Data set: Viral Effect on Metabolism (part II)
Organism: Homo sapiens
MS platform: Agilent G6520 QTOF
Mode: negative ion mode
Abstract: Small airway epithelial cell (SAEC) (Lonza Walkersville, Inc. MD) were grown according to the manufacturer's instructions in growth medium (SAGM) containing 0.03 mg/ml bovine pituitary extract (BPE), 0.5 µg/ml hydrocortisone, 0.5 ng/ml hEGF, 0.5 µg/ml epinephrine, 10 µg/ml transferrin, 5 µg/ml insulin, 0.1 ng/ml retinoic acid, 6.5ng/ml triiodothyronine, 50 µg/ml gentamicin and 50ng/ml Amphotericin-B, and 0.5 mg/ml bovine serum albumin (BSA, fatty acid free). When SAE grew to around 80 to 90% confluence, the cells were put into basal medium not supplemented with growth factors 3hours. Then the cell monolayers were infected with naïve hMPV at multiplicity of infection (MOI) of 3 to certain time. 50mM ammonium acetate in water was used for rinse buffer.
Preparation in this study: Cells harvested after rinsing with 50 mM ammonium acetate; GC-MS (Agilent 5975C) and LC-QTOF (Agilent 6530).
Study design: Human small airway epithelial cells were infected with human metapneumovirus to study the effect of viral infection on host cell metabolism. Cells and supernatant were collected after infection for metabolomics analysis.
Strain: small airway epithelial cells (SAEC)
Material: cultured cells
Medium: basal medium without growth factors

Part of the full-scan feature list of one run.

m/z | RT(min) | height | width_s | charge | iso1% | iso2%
805.486 | 3.86 | 1.5e4 | 14 | 1 | 48 | -
435.295 | 3.86 | 6.8e3 | 13 | 1 | 32 | -
398.118 | 3.88 | 4.3e3 | 65 | - | - | -
351.222 | 3.89 | 4.9e3 | 15 | - | - | -
535.302 | 3.89 | 3.9e3 | 14 | - | - | -
269.147 | 3.91 | 6.8e3 | 44 | - | - | -
779.470 | 3.91 | 5.2e3 | 16 | - | - | -
297.243 | 3.93 | 1.8e4 | 18 | 1 | 21 | -
253.217 | 3.93 | 1.6e4 | 16 | 1 | 22 | -
509.287 | 3.98 | 1.9e4 | 18 | 1 | 31 | 12
241.217 | 3.98 | 1.1e4 | 18 | - | - | -
507.272 | 4.06 | 4.4e3 | 18 | 1 | 35 | -
227.202 | 4.09 | 2.7e4 | 16 | 1 | 17 | -
310.134 | 4.09 | 8.7e3 | 27 | - | - | -
269.214 | 4.11 | 8.5e3 | 19 | 1 | 18 | -
336.249 | 4.13 | 8.0e3 | 53 | - | - | -
481.258 | 4.18 | 3.9e3 | 18 | 1 | 31 | -
255.133 | 4.19 | 5.2e4 | 57 | - | - | -
342.158 | 4.19 | 4.1e4 | 61 | - | - | -
329.145 | 4.21 | 1.3e4 | 41 | - | - | -
211.066 | 4.23 | 4.7e3 | 62 | - | - | -
299.259 | 4.26 | 7.2e4 | 18 | 1 | 20 | -
256.136 | 4.26 | 7.0e3 | 57 | - | - | -
116.072 | 4.28 | 2.4e6 | 60 | 1 | 6 | 1
328.143 | 4.28 | 7.1e4 | 41 | - | - | -
314.104 | 4.29 | 6.9e3 | 45 | - | - | -
318.118 | 4.29 | 5.4e3 | 40 | - | - | -
156.064 | 4.31 | 1.1e4 | 49 | - | - | -
343.161 | 4.31 | 8.6e3 | 59 | - | - | -
330.143 | 4.31 | 5.0e3 | 41 | - | - | -
234.043 | 4.33 | 6.1e3 | 46 | - | - | -
346.129 | 4.33 | 4.2e3 | 40 | - | - | -
271.105 | 4.36 | 1.6e4 | 56 | - | - | -
249.034 | 4.36 | 7.5e3 | 95 | - | - | -
199.170 | 4.39 | 8.7e3 | 21 | 1 | 15 | -
193.054 | 4.41 | 1.6e4 | 318 | - | - | -
247.045 | 4.41 | 1.6e4 | 98 | 1 | 16 | -
244.138 | 4.46 | 7.7e3 | 19 | 1 | 20 | 11
208.071 | 4.49 | 1.4e4 | 328 | - | - | -
433.328 | 4.53 | 6.5e3 | 16 | 1 | 32 | -
175.043 | 4.54 | 1.8e5 | 265 | 1 | 13 | 5
241.216 | 4.54 | 4.3e3 | 62 | - | - | -
207.069 | 4.58 | 1.1e5 | 334 | - | - | -
209.069 | 4.58 | 5.6e3 | 200 | 1 | 18 | -
285.046 | 4.58 | 5.3e3 | 188 | 1 | 21 | 12
201.038 | 4.64 | 7.5e3 | 38 | - | - | -
253.074 | 4.69 | 5.4e3 | 262 | - | - | -
164.072 | 4.73 | 5.0e4 | 33 | 1 | 11 | -
171.139 | 4.76 | 1.0e4 | 30 | 1 | 14 | -
253.122 | 4.76 | 9.5e3 | 24 | - | - | -
239.077 | 4.78 | 1.2e4 | 37 | - | - | -
114.056 | 4.79 | 4.1e4 | 58 | 1 | 8 | -
148.044 | 4.84 | 2.4e4 | 39 | 1 | 9 | -
1151.705 | 4.88 | 1.4e4 | 36 | 1 | 70 | 39
360.115 | 4.88 | 4.2e3 | 39 | - | - | -
203.082 | 4.98 | 1.2e5 | 31 | 1 | 13 | -
225.069 | 4.99 | 1.1e4 | 33 | - | - | -
429.164 | 4.99 | 4.8e3 | 30 | 1 | 34 | -
127.051 | 4.99 | 4.8e3 | 92 | - | - | -
241.038 | 5.01 | 4.3e3 | 35 | - | - | -
157.123 | 5.03 | 3.2e4 | 32 | 1 | 12 | -
138.019 | 5.06 | 8.8e3 | 14 | 1 | 10 | -
129.056 | 5.09 | 1.2e4 | 45 | - | - | -
415.153 | 5.09 | 6.2e3 | 31 | - | - | -
599.319 | 5.19 | 1.8e4 | 38 | - | - | -
143.107 | 5.19 | 4.9e3 | 66 | - | - | -
600.323 | 5.24 | 6.1e3 | 38 | 1 | 25 | -
840.574 | 5.39 | 1.0e4 | 19 | 1 | 49 | -
842.588 | 5.39 | 7.5e3 | 20 | 1 | 53 | -
838.558 | 5.39 | 7.3e3 | 19 | 1 | 51 | -
836.542 | 5.44 | 6.0e3 | 19 | 1 | 50 | -
816.571 | 5.44 | 5.8e3 | 22 | 1 | 41 | 16
814.557 | 5.51 | 1.7e4 | 23 | 1 | 42 | -
812.543 | 5.53 | 2.8e4 | 22 | 1 | 47 | -
810.527 | 5.59 | 1.5e4 | 27 | 1 | 50 | -
808.510 | 5.71 | 6.2e3 | 29 | - | - | -
788.543 | 5.73 | 1.1e5 | 26 | 1 | 43 | 12
786.528 | 5.76 | 7.2e4 | 27 | 1 | 48 | -
784.511 | 5.83 | 1.1e4 | 28 | 1 | 48 | -
746.531 | 5.88 | 4.3e3 | 27 | 1 | 55 | -
782.494 | 5.94 | 7.7e3 | 28 | 1 | 44 | -
760.512 | 5.96 | 9.7e4 | 27 | 1 | 44 | -
758.496 | 6.04 | 3.4e4 | 27 | 1 | 44 | -
61.989 | 6.04 | 6.7e3 | 69 | - | - | -
718.501 | 6.13 | 4.9e3 | 26 | - | - | -
248.972 | 6.18 | 1.4e4 | 321 | 1 | 5 | -
271.084 | 6.24 | 4.4e3 | 203 | - | - | -
732.480 | 6.28 | 2.3e4 | 26 | 1 | 43 | 14
274.055 | 6.49 | 4.0e3 | 176 | - | - | -
154.947 | 6.53 | 6.4e3 | 178 | - | - | -
233.045 | 6.56 | 9.9e3 | 148 | - | - | -
164.035 | 6.61 | 4.4e3 | 33 | - | - | -
247.048 | 6.68 | 1.4e4 | 46 | 1 | 15 | -
249.031 | 6.68 | 7.4e3 | 41 | - | - | -
180.066 | 6.76 | 1.7e4 | 60 | - | - | -
118.051 | 6.88 | 1.3e4 | 90 | - | - | -
183.017 | 6.96 | 7.2e3 | 75 | - | - | -
329.086 | 7.21 | 3.2e4 | 61 | - | - | -
145.062 | 7.23 | 1.0e6 | 93 | 1 | 6 | 1
127.051 | 7.24 | 8.7e4 | 92 | - | - | -
357.132 | 7.24 | 1.8e4 | 71 | - | - | -
128.037 | 7.28 | 2.9e4 | 91 | - | - | -
124.007 | 7.29 | 7.0e3 | 66 | - | - | -
330.094 | 7.29 | 4.8e3 | 50 | - | - | -
497.136 | 7.31 | 1.0e4 | 62 | - | - | -
109.041 | 7.31 | 8.3e3 | 91 | - | - | -
351.070 | 7.74 | 4.6e3 | 74 | - | - | -
351.068 | 7.76 | 4.5e3 | 10 | - | - | -
665.187 | 7.78 | 5.0e3 | 60 | 1 | 31 | -
335.094 | 7.89 | 1.9e4 | 36 | - | - | -
313.112 | 7.91 | 1.6e5 | 70 | 1 | 13 | 2
481.162 | 7.91 | 3.4e4 | 59 | 1 | 20 | 4
343.093 | 7.91 | 7.0e3 | 82 | - | - | -
649.213 | 7.93 | 1.1e4 | 34 | - | - | -
167.043 | 7.96 | 4.9e4 | 94 | 1 | 8 | -
503.144 | 7.96 | 8.1e3 | 28 | - | - | -
286.101 | 8.01 | 6.9e3 | 94 | - | - | -
357.075 | 8.01 | 5.5e3 | 21 | - | - | -
539.121 | 8.08 | 9.0e3 | 23 | - | - | -
880.022 | 8.09 | 8.6e3 | 730 | - | - | -
371.070 | 8.14 | 2.2e4 | 33 | 1 | 14 | 39
597.079 | 8.19 | 4.6e3 | 28 | - | - | -
322.112 | 8.21 | 7.5e3 | 40 | - | - | -
429.028 | 8.33 | 1.3e4 | 28 | - | - | -
227.064 | 8.34 | 2.1e4 | 46 | 1 | 11 | -
431.025 | 8.36 | 9.0e3 | 29 | - | - | -
262.976 | 8.38 | 7.5e3 | 30 | 1 | 9 | -
203.020 | 8.39 | 7.2e4 | 35 | 1 | 7 | 34
260.978 | 8.41 | 1.1e4 | 29 | - | - | -
225.002 | 8.41 | 5.8e3 | 39 | - | - | -
544.949 | 8.44 | 5.5e3 | 26 | 1 | 15 | -
486.986 | 8.46 | 8.0e3 | 26 | - | - | -
488.984 | 8.46 | 7.4e3 | 26 | - | - | -
318.936 | 8.46 | 6.6e3 | 26 | - | - | -
546.942 | 8.48 | 6.4e3 | 21 | - | - | -
378.892 | 8.49 | 7.5e3 | 21 | - | - | -
376.895 | 8.49 | 5.0e3 | 23 | - | - | -
320.934 | 8.51 | 6.4e3 | 25 | - | - | -
249.038 | 8.54 | 1.1e4 | 116 | - | - | -
92.928 | 8.59 | 8.4e3 | 38 | - | - | -
212.021 | 8.59 | 8.4e3 | 70 | - | - | -
94.925 | 8.59 | 4.8e3 | 42 | - | - | -
247.040 | 8.61 | 2.1e4 | 112 | - | - | -
1040.038 | 8.64 | 8.2e3 | 9 | 1 | 30 | -
1176.234 | 8.64 | 7.9e3 | 4 | 1 | 31 | -
463.099 | 8.66 | 7.6e3 | 18 | - | - | -
521.058 | 8.68 | 5.6e3 | 16 | 1 | 23 | 75
405.141 | 8.69 | 7.0e3 | 21 | - | - | -
155.064 | 9.06 | 8.0e3 | 81 | - | - | -
414.141 | 9.13 | 9.1e3 | 44 | 1 | 23 | -
154.062 | 9.14 | 8.9e4 | 81 | - | - | -
392.159 | 9.18 | 1.4e4 | 48 | 1 | 22 | -
131.046 | 9.28 | 8.0e3 | 77 | - | - | -
173.104 | 9.43 | 2.1e4 | 59 | - | - | -
649.300 | 9.44 | 4.0e3 | 98 | - | - | -
131.081 | 9.46 | 5.5e3 | 59 | - | - | -
411.201 | 9.53 | 5.6e3 | 69 | - | - | -
731.002 | 9.58 | 1.2e4 | 66 | - | - | -
116.972 | 9.58 | 7.5e3 | 83 | - | - | -
1049.043 | 9.64 | 4.6e3 | 67 | - | - | -
412.963 | 9.66 | 2.1e4 | 65 | - | - | -
470.921 | 9.68 | 1.5e4 | 59 | 1 | 14 | -
468.924 | 9.68 | 1.2e4 | 57 | 1 | 15 | -
955.971 | 9.68 | 9.8e3 | 102 | - | - | -
414.961 | 9.68 | 7.9e3 | 62 | - | - | -
732.999 | 9.69 | 6.9e3 | 59 | 1 | 25 | -
729.005 | 9.71 | 7.9e3 | 63 | - | - | -
261.058 | 9.71 | 7.1e3 | 106 | - | - | -
788.961 | 9.71 | 6.9e3 | 60 | 1 | 25 | -
528.880 | 9.71 | 6.4e3 | 49 | - | - | -
354.010 | 9.71 | 4.9e3 | 76 | - | - | -
674.046 | 9.71 | 4.2e3 | 77 | - | - | -
355.005 | 9.73 | 3.1e4 | 77 | - | - | -
410.966 | 9.74 | 2.1e4 | 75 | 1 | 12 | -
298.049 | 9.74 | 1.3e4 | 75 | - | - | -
472.919 | 9.74 | 8.0e3 | 58 | - | - | -
218.103 | 9.74 | 6.4e3 | 61 | - | - | -
295.050 | 9.76 | 3.3e5 | 75 | - | - | -
673.043 | 9.76 | 1.9e4 | 74 | - | - | -
790.958 | 9.78 | 4.9e3 | 58 | 1 | 25 | -
989.086 | 9.78 | 4.3e3 | 76 | - | - | -
297.047 | 9.79 | 1.2e5 | 75 | - | - | -
353.007 | 9.79 | 4.3e4 | 78 | - | - | -
671.046 | 9.79 | 1.7e4 | 75 | 1 | 22 | -
530.877 | 9.79 | 4.3e3 | 54 | - | - | -
296.052 | 9.81 | 3.3e4 | 75 | - | - | -
557.126 | 9.81 | 2.6e4 | 80 | - | - | -
675.040 | 9.81 | 8.1e3 | 75 | - | - | -
357.006 | 9.81 | 7.3e3 | 75 | 1 | 13 | -
614.090 | 9.83 | 7.6e3 | 77 | - | - | -
615.085 | 9.84 | 2.7e4 | 77 | 1 | 22 | 25
991.083 | 9.84 | 6.5e3 | 75 | - | - | -
993.081 | 9.84 | 4.1e3 | 73 | - | - | -
555.129 | 9.88 | 5.8e4 | 80 | - | - | -
299.048 | 9.88 | 6.4e3 | 75 | - | - | -
376.986 | 9.88 | 4.9e3 | 85 | - | - | -
613.088 | 9.89 | 3.5e4 | 77 | - | - | -
931.128 | 9.91 | 7.7e3 | 76 | 1 | 37 | -
933.125 | 9.93 | 9.1e3 | 76 | - | - | -
558.129 | 9.94 | 5.8e3 | 79 | - | - | -
873.169 | 9.96 | 1.5e4 | 77 | 1 | 32 | 84
556.131 | 9.96 | 1.3e4 | 80 | - | - | -
187.042 | 9.96 | 7.9e3 | 30 | - | - | -
815.210 | 9.98 | 3.0e4 | 79 | 1 | 32 | 55
935.122 | 9.98 | 4.7e3 | 74 | - | - | -
1193.207 | 9.98 | 4.5e3 | 75 | 1 | 44 | 57
374.989 | 9.99 | 6.5e3 | 84 | 1 | 13 | -
1133.250 | 10.01 | 6.5e3 | 78 | 1 | 46 | 95
1191.209 | 10.01 | 4.0e3 | 77 | 1 | 41 | -
1075.292 | 10.03 | 1.1e4 | 78 | 1 | 41 | 57
635.068 | 10.03 | 4.9e3 | 12 | 1 | 22 | -
171.027 | 10.03 | 4.4e3 | 28 | - | - | -
317.031 | 10.04 | 2.0e4 | 87 | 1 | 11 | 38
377.050 | 10.04 | 9.1e3 | 76 | 1 | 18 | 37
399.033 | 10.06 | 4.0e3 | 19 | 1 | 20 | -
349.104 | 10.08 | 7.9e3 | 14 | 1 | 17 | -
577.110 | 10.09 | 1.0e4 | 14 | 1 | 24 | -
837.192 | 10.11 | 5.5e3 | 15 | 1 | 40 | -
401.096 | 10.23 | 4.1e4 | 34 | 1 | 17 | -
520.156 | 10.24 | 1.2e4 | 30 | - | - | -
601.155 | 10.28 | 1.3e4 | 29 | 1 | 24 | -
235.076 | 10.28 | 8.3e3 | 40 | - | - | -
319.094 | 10.29 | 1.8e5 | 35 | 1 | 13 | 6
136.007 | 10.29 | 6.6e3 | 34 | - | - | -
757.252 | 10.31 | 8.2e4 | 51 | 1 | 31 | 20
579.172 | 10.31 | 2.3e4 | 28 | 1 | 27 | 16
1019.332 | 10.31 | 1.4e4 | 32 | 1 | 32 | 13
521.151 | 10.31 | 7.1e3 | 30 | - | - | -
839.249 | 10.31 | 5.6e3 | 22 | - | - | -
237.091 | 10.33 | 3.5e6 | 52 | 1 | 10 | 5
497.171 | 10.33 | 4.8e5 | 100 | 1 | 20 | 12
475.189 | 10.33 | 1.7e5 | 45 | 1 | 23 | 13
1017.333 | 10.33 | 4.2e4 | 33 | - | - | -
1039.315 | 10.33 | 1.1e4 | 25 | - | - | -
661.173 | 10.33 | 9.0e3 | 24 | 1 | 27 | 18
861.236 | 10.33 | 4.3e3 | 25 | 1 | 38 | -
483.098 | 10.36 | 1.1e4 | 35 | - | - | -
683.156 | 10.36 | 5.4e3 | 29 | - | - | -
519.153 | 10.38 | 5.6e4 | 29 | - | - | -
779.233 | 10.38 | 2.3e4 | 27 | 1 | 33 | 21
1018.335 | 10.38 | 1.8e4 | 33 | - | - | -
995.351 | 10.38 | 6.7e3 | 31 | - | - | -
500.171 | 10.39 | 1.1e4 | 100 | - | - | -
450.164 | 10.39 | 6.1e3 | 39 | - | - | -
760.252 | 10.39 | 5.0e3 | 41 | - | - | -
1040.317 | 10.39 | 4.6e3 | 26 | 1 | 76 | 30
411.056 | 10.39 | 3.9e3 | 36 | - | - | -
260.076 | 10.41 | 1.6e4 | 36 | - | - | -
863.217 | 10.41 | 1.2e4 | 28 | 1 | 38 | 24
1123.298 | 10.41 | 6.8e3 | 27 | 1 | 47 | 32
341.076 | 10.43 | 4.2e4 | 36 | 1 | 15 | -
423.077 | 10.43 | 1.4e4 | 36 | 1 | 19 | -
685.139 | 10.43 | 7.1e3 | 30 | - | - | -
513.144 | 10.43 | 6.9e3 | 54 | - | - | -
648.193 | 10.43 | 5.2e3 | 30 | - | - | -
1145.279 | 10.43 | 4.8e3 | 26 | 1 | 47 | -
261.069 | 10.44 | 9.1e3 | 39 | - | - | -
907.180 | 10.44 | 5.1e3 | 28 | - | - | -
337.051 | 10.46 | 4.1e3 | 38 | - | - | -
259.073 | 10.48 | 1.5e5 | 36 | - | - | -
449.161 | 10.49 | 2.5e4 | 39 | - | - | -
388.115 | 10.49 | 1.9e4 | 36 | 1 | 18 | -
603.137 | 10.49 | 1.1e4 | 31 | - | - | -
885.198 | 10.49 | 7.6e3 | 28 | - | - | -
541.136 | 10.51 | 1.6e4 | 31 | - | - | -
505.080 | 10.51 | 6.3e3 | 35 | 1 | 24 | -
381.067 | 10.53 | 8.8e3 | 37 | - | - | -
625.117 | 10.54 | 1.4e4 | 30 | 1 | 22 | 16
257.054 | 10.54 | 1.2e4 | 45 | 1 | 15 | -
647.099 | 10.54 | 1.0e4 | 19 | - | - | -
507.062 | 10.54 | 7.2e3 | 35 | 1 | 23 | -
299.065 | 10.56 | 2.2e4 | 34 | 1 | 10 | 7
447.039 | 10.56 | 7.4e3 | 32 | 1 | 22 | -
425.061 | 10.56 | 5.0e3 | 35 | - | - | -
529.041 | 10.56 | 4.1e3 | 27 | 1 | 24 | -
432.080 | 10.58 | 4.3e3 | 21 | - | - | -
753.064 | 10.58 | 4.2e3 | 15 | - | - | -
731.082 | 10.58 | 4.0e3 | 15 | 1 | 26 | 22
365.036 | 10.59 | 2.2e4 | 22 | - | - | -
410.097 | 10.59 | 4.9e3 | 35 | - | - | -
405.028 | 10.61 | 1.1e4 | 17 | 1 | 12 | -
576.965 | 10.61 | 4.3e3 | 17 | - | - | -
471.000 | 10.64 | 8.0e3 | 17 | - | - | -
510.993 | 10.64 | 5.4e3 | 15 | 1 | 19 | -
223.020 | 10.66 | 6.6e3 | 101 | - | - | -
286.972 | 10.68 | 7.2e3 | 52 | 1 | 11 | -
305.023 | 10.68 | 7.0e3 | 91 | - | - | -
345.013 | 10.68 | 5.5e3 | 62 | - | - | -
59.015 | 10.69 | 3.2e4 | 153 | - | - | -
246.981 | 10.69 | 1.8e4 | 59 | 1 | 9 | -
352.944 | 10.69 | 5.6e3 | 44 | - | - | -
410.987 | 10.71 | 6.0e3 | 18 | - | - | -
210.038 | 10.71 | 5.7e3 | 48 | - | - | -
141.017 | 10.73 | 1.3e5 | 127 | 1 | 5 | -
150.017 | 10.73 | 1.2e4 | 23 | - | - | -
204.970 | 10.73 | 7.5e3 | 63 | - | - | -
128.035 | 10.74 | 1.6e5 | 48 | 1 | 6 | -
328.983 | 10.74 | 1.1e4 | 51 | - | - | -
270.942 | 10.74 | 7.3e3 | 52 | - | - | -
368.975 | 10.74 | 5.3e3 | 43 | - | - | -
181.008 | 10.76 | 9.2e3 | 75 | - | - | -
255.981 | 10.76 | 4.9e3 | 16 | - | - | -
340.106 | 10.78 | 1.1e4 | 22 | - | - | -
357.026 | 10.88 | 8.1e3 | 35 | - | - | -
397.019 | 10.88 | 5.2e3 | 31 | 1 | 15 | -
309.103 | 10.88 | 4.9e3 | 46 | - | - | -
263.068 | 10.88 | 4.8e3 | 54 | - | - | -
203.057 | 10.88 | 4.2e3 | 48 | - | - | -
313.185 | 10.89 | 1.0e4 | 17 | 1 | 18 | -
291.057 | 10.89 | 8.1e3 | 29 | - | - | -
167.080 | 10.91 | 1.1e4 | 38 | 1 | 10 | -
267.093 | 10.91 | 8.0e3 | 43 | 1 | 17 | -
333.065 | 10.91 | 6.0e3 | 37 | - | - | -
145.098 | 10.93 | 1.1e5 | 52 | 1 | 8 | -
227.101 | 10.93 | 2.8e4 | 46 | 1 | 11 | -
185.091 | 10.93 | 1.2e4 | 39 | 1 | 8 | -
251.062 | 10.93 | 5.8e3 | 37 | - | - | -
400.866 | 10.94 | 5.9e3 | 40 | - | - | -
410.990 | 10.94 | 4.6e3 | 35 | - | - | -
462.990 | 10.98 | 5.3e3 | 32 | - | - | -
228.931 | 10.99 | 7.5e3 | 47 | - | - | -
188.939 | 11.01 | 2.2e4 | 55 | - | - | -
294.903 | 11.01 | 1.1e4 | 44 | - | - | -
122.968 | 11.03 | 5.8e3 | 50 | - | - | -
334.895 | 11.03 | 5.4e3 | 46 | - | - | -
116.964 | 11.13 | 4.9e3 | 152 | - | - | -
198.965 | 11.21 | 5.3e3 | 83 | - | - | -
285.046 | 11.28 | 4.6e3 | 116 | - | - | -
357.170 | 11.46 | 5.8e3 | 62 | - | - | -
176.983 | 11.53 | 1.5e4 | 126 | - | - | -
262.954 | 11.64 | 5.0e3 | 70 | - | - | -
177.040 | 11.66 | 5.8e3 | 179 | - | - | -
181.003 | 11.83 | 4.3e3 | 36 | - | - | -
135.030 | 11.98 | 7.6e3 | 16 | 1 | 7 | -
156.990 | 12.01 | 1.1e4 | 59 | - | - | -
176.045 | 12.32 | 1.3e4 | 157 | - | - | -
195.051 | 12.41 | 6.1e3 | 18 | - | - | -
489.280 | 12.42 | 4.4e3 | 64 | - | - | -
172.957 | 12.47 | 1.5e4 | 107 | - | - | -
247.044 | 12.49 | 1.1e4 | 129 | 1 | 15 | -
154.947 | 12.51 | 7.2e3 | 131 | - | - | -
487.282 | 12.52 | 5.6e3 | 77 | - | - | -
249.032 | 12.54 | 5.1e3 | 37 | - | - | -
204.913 | 12.71 | 1.5e4 | 30 | - | - | -
459.310 | 12.71 | 4.4e3 | 98 | - | - | -
220.887 | 12.72 | 1.1e4 | 30 | - | - | -
333.059 | 12.72 | 5.5e3 | 11 | - | - | -
175.043 | 12.76 | 1.0e5 | 159 | - | - | -
154.942 | 12.77 | 5.2e3 | 7 | - | - | -
326.851 | 12.77 | 4.0e3 | 29 | - | - | -
416.268 | 12.86 | 5.9e3 | 124 | - | - | -
390.253 | 12.86 | 4.0e3 | 84 | - | - | -
122.968 | 12.87 | 7.0e3 | 30 | - | - | -
233.046 | 12.87 | 4.5e3 | 36 | 1 | 15 | -
433.295 | 12.91 | 1.6e4 | 78 | 1 | 32 | -
138.942 | 12.92 | 1.1e4 | 31 | - | - | -
253.020 | 12.94 | 4.0e3 | 125 | - | - | -
154.012 | 13.02 | 2.0e4 | 8 | 1 | 7 | -
169.986 | 13.04 | 9.8e3 | 9 | 1 | 8 | 9
132.030 | 13.07 | 6.0e4 | 11 | 1 | 6 | -
317.040 | 13.09 | 5.8e3 | 8 | 1 | 20 | 14
339.022 | 13.09 | 4.9e3 | 6 | - | - | -
982.994 | 13.11 | 2.5e4 | 4 | 1 | 17 | -
301.065 | 13.11 | 1.2e4 | 7 | 1 | 12 | -
1033.988 | 13.11 | 1.1e4 | 4 | 1 | 22 | -
955.974 | 13.11 | 6.0e3 | 4 | - | - | -
996.010 | 13.11 | 5.4e3 | 4 | 1 | 24 | -
1176.234 | 13.11 | 5.3e3 | 4 | 1 | 45 | -
208.020 | 13.12 | 5.9e3 | 16 | - | - | -
184.001 | 13.14 | 3.6e4 | 15 | - | - | -
375.017 | 13.16 | 1.4e4 | 12 | 1 | 15 | -
369.009 | 13.16 | 8.9e3 | 10 | 1 | 13 | 18
102.056 | 13.16 | 6.4e3 | 12 | - | - | -
560.025 | 13.16 | 4.5e3 | 9 | 1 | 24 | -
544.052 | 13.16 | 4.4e3 | 10 | 1 | 25 | -
146.046 | 13.17 | 6.1e5 | 12 | 1 | 6 | 1
315.080 | 13.17 | 7.3e4 | 10 | 1 | 12 | -
128.035 | 13.17 | 6.6e4 | 12 | 1 | 8 | -
168.028 | 13.17 | 6.4e4 | 15 | 1 | 7 | 2
331.054 | 13.17 | 4.1e4 | 10 | 1 | 14 | 10
353.036 | 13.17 | 2.7e4 | 10 | 1 | 12 | 11
337.062 | 13.17 | 2.1e4 | 10 | 1 | 12 | -
390.991 | 13.17 | 9.0e3 | 12 | 1 | 13 | 18
359.044 | 13.17 | 8.5e3 | 12 | - | - | -
853.118 | 13.17 | 5.1e3 | 10 | 1 | 34 | -
831.135 | 13.19 | 1.4e4 | 10 | 1 | 33 | -
847.108 | 13.19 | 8.9e3 | 10 | 1 | 33 | 20
869.091 | 13.19 | 6.2e3 | 10 | 1 | 31 | 20
540.052 | 13.21 | 5.6e4 | 13 | 1 | 19 | 5
662.100 | 13.21 | 4.3e4 | 13 | 1 | 29 | 7
223.994 | 13.22 | 8.0e3 | 17 | 1 | 8 | 16
562.033 | 13.24 | 9.4e3 | 15 | 1 | 23 | -
578.007 | 13.26 | 7.8e3 | 15 | 1 | 21 | 13
289.965 | 13.27 | 4.6e3 | 18 | - | - | -
160.061 | 13.32 | 5.7e3 | 10 | 1 | 12 | -
407.279 | 13.36 | 9.8e3 | 11 | 1 | 28 | -
249.026 | 13.36 | 4.4e3 | 10 | - | - | -
188.939 | 13.37 | 4.6e3 | 9 | - | - | -
253.020 | 13.37 | 4.0e3 | 8 | - | - | -
220.887 | 13.39 | 5.8e3 | 8 | - | - | -
